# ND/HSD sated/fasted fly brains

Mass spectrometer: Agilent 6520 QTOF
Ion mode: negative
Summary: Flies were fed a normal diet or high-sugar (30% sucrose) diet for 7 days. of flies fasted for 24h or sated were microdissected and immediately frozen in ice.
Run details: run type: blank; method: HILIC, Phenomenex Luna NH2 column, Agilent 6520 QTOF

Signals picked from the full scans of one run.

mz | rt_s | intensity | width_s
253.020 | 1292 | 5.3e2 | 15
273.879 | 1292 | 5.2e2 | 10
478.839 | 1292 | 5.2e2 | 7
1002.923 | 1293 | 1.3e3 | 102
196.905 | 1293 | 1.3e3 | 7
134.972 | 1293 | 1.1e3 | 53
595.777 | 1293 | 6.5e2 | 4
248.026 | 1293 | 6.2e2 | 11
177.039 | 1293 | 5.2e2 | 5
491.804 | 1294 | 5.4e2 | 19
134.975 | 1295 | 8.6e2 | 10
143.106 | 1296 | 6.0e2 | 11
254.908 | 1297 | 1.3e3 | 9
612.786 | 1297 | 9.4e2 | 40
204.036 | 1297 | 6.4e2 | 13
390.869 | 1298 | 8.4e2 | 14
260.922 | 1299 | 1.2e3 | 19
399.862 | 1299 | 8.1e2 | 31
176.977 | 1299 | 8.1e2 | 6
285.099 | 1299 | 5.6e2 | 35
560.798 | 1300 | 6.1e2 | 6
494.937 | 1300 | 5.5e2 | 14
175.956 | 1300 | 5.5e2 | 47
379.989 | 1301 | 1.2e3 | 12
534.939 | 1301 | 1.1e3 | 16
143.108 | 1301 | 8.7e2 | 35
294.992 | 1301 | 8.4e2 | 9
371.972 | 1301 | 7.4e2 | 20
116.997 | 1301 | 6.5e2 | 11
691.976 | 1302 | 1.1e3 | 56
477.838 | 1302 | 1.0e3 | 51
380.987 | 1302 | 7.5e2 | 16
417.090 | 1302 | 6.7e2 | 8
983.993 | 1302 | 6.6e2 | 25
1062.018 | 1302 | 6.1e2 | 12
111.009 | 1302 | 5.3e2 | 14
134.036 | 1303 | 7.1e2 | 8
254.911 | 1304 | 9.5e2 | 10
270.928 | 1304 | 7.8e2 | 6
450.950 | 1304 | 7.2e2 | 16
